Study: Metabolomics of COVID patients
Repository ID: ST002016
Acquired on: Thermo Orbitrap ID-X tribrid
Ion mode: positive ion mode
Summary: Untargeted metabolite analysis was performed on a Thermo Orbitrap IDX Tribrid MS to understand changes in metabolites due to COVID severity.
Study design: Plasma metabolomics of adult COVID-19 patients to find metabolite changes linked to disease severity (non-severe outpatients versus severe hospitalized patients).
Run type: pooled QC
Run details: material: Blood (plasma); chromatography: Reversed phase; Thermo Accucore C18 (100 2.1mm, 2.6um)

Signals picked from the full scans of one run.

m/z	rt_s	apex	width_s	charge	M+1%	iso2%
142.0475	56	2.6e5	4	-	-	-
201.0371	56	2.4e5	5	-	-	-
126.0527	56	2.3e5	4	-	-	-
182.0788	56	2.1e5	3	-	-	-
332.9606	56	1.9e5	4	-	-	-
110.0715	56	1.9e5	6	-	-	-
177.0247	56	1.8e5	7	-	-	-
198.0529	56	1.7e5	3	-	-	-
296.0663	56	1.6e5	3	-	-	-
205.0683	57	1.6e6	5	1	7	-
156.0768	57	1.2e6	5	1	9	-
189.1347	57	1.2e6	3	-	-	-
170.0925	57	1.1e6	4	-	-	-
151.0479	57	8.3e5	4	-	-	-
325.0557	57	6.3e5	3	-	-	-
152.0319	57	5.1e5	5	-	-	-
192.0244	57	4.8e5	4	-	-	-
185.0324	57	4.6e5	4	-	-	-
263.0851	57	4.4e5	5	-	-	-
160.0346	57	4.4e5	4	-	-	-
170.0425	57	3.8e5	5	-	-	-
214.0064	57	3.4e5	5	-	-	-
148.0039	57	3.3e5	5	-	-	-
264.9730	57	3.0e5	3	-	-	-
248.9990	57	2.9e5	4	-	-	-
98.0586	57	2.7e5	3	-	-	-
405.9474	57	2.7e5	4	-	-	-
177.0071	57	2.6e5	4	-	-	-
237.0396	57	2.4e5	3	-	-	-
249.0456	57	2.2e5	5	-	-	-
271.9650	57	2.2e5	3	-	-	-
324.9286	57	1.8e5	2	-	-	-
359.0438	57	1.8e5	6	-	-	-
140.9036	57	1.6e5	5	-	-	-
276.9855	57	1.6e5	5	-	-	-
148.0605	58	1.9e6	4	1	7	-
70.0654	58	1.9e6	2	-	-	-
90.0552	58	1.8e6	3	-	-	-
84.0446	58	1.7e6	2	-	-	-
198.0850	58	1.3e6	4	-	-	-
120.0657	58	1.1e6	3	-	-	-
318.9701	58	7.5e5	3	-	-	-
102.0552	58	6.6e5	6	-	-	-
198.8623	58	6.0e5	3	-	-	-
256.8209	58	5.9e5	3	-	-	-
263.0084	58	5.7e5	4	-	-	-
320.9672	58	5.4e5	3	-	-	-
196.8652	58	5.3e5	3	-	-	-
212.8392	58	5.0e5	3	-	-	-
160.0969	58	4.7e5	5	-	-	-
132.0657	58	4.6e5	3	-	-	-
378.9256	58	4.6e5	3	-	-	-
214.8363	58	3.7e5	3	-	-	-
214.0590	58	3.7e5	3	-	-	-
142.9482	58	3.6e5	6	-	-	-
389.9733	58	3.5e5	4	-	-	-
254.8240	58	3.5e5	3	-	-	-
241.0301	58	2.9e5	5	-	-	-
143.1544	58	2.7e5	3	-	-	-
353.0359	58	2.7e5	3	-	-	-
298.0529	58	2.3e5	3	-	-	-
207.9984	58	2.1e5	4	-	-	-
270.7978	58	2.0e5	3	-	-	-
74.0603	58	1.9e5	6	-	-	-
306.9578	58	1.8e5	3	-	-	-
244.0794	58	1.7e5	5	-	-	-
155.0428	58	1.6e5	4	-	-	-
138.9067	58	1.6e5	3	-	-	-
152.0222	58	1.2e6	4	-	-	-
176.1031	58	1.1e6	5	1	7	-
159.0765	58	9.6e5	5	-	-	-
219.0477	58	8.1e5	5	-	-	-
121.0721	58	6.3e5	4	-	-	-
316.1118	58	6.3e5	3	-	-	-
122.0813	58	6.0e5	7	-	-	-
337.0621	58	4.6e5	6	-	-	-
170.0327	58	2.3e5	4	-	-	-
229.9803	58	2.0e5	5	-	-	-
106.0865	58	1.5e5	3	-	-	-
227.1253	59	1.0e6	4	-	-	-
223.0927	59	6.7e5	4	-	-	-
309.1295	59	5.1e5	5	-	-	-
115.0634	59	4.6e5	5	-	-	-
154.0588	59	4.3e5	5	-	-	-
323.0117	59	4.1e5	4	-	-	-
279.0566	59	3.8e5	4	-	-	-
115.0868	59	3.7e5	4	-	-	-
241.0311	59	2.1e5	4	-	-	-
258.1102	60	9.1e5	5	-	-	-
367.9913	60	7.7e5	6	1	13	-
119.0834	60	2.5e5	6	-	-	-
126.0221	60	2.5e5	3	-	-	-
117.0678	60	1.9e5	7	-	-	-
163.1097	60	1.6e5	4	-	-	-
257.0746	60	1.2e6	9	1	8	-
83.0606	60	5.1e5	6	-	-	-
325.1132	60	4.0e5	3	-	-	-
365.1054	60	3.5e5	8	-	-	-
383.9653	60	2.2e5	6	-	-	-
227.0640	60	1.6e5	7	-	-	-
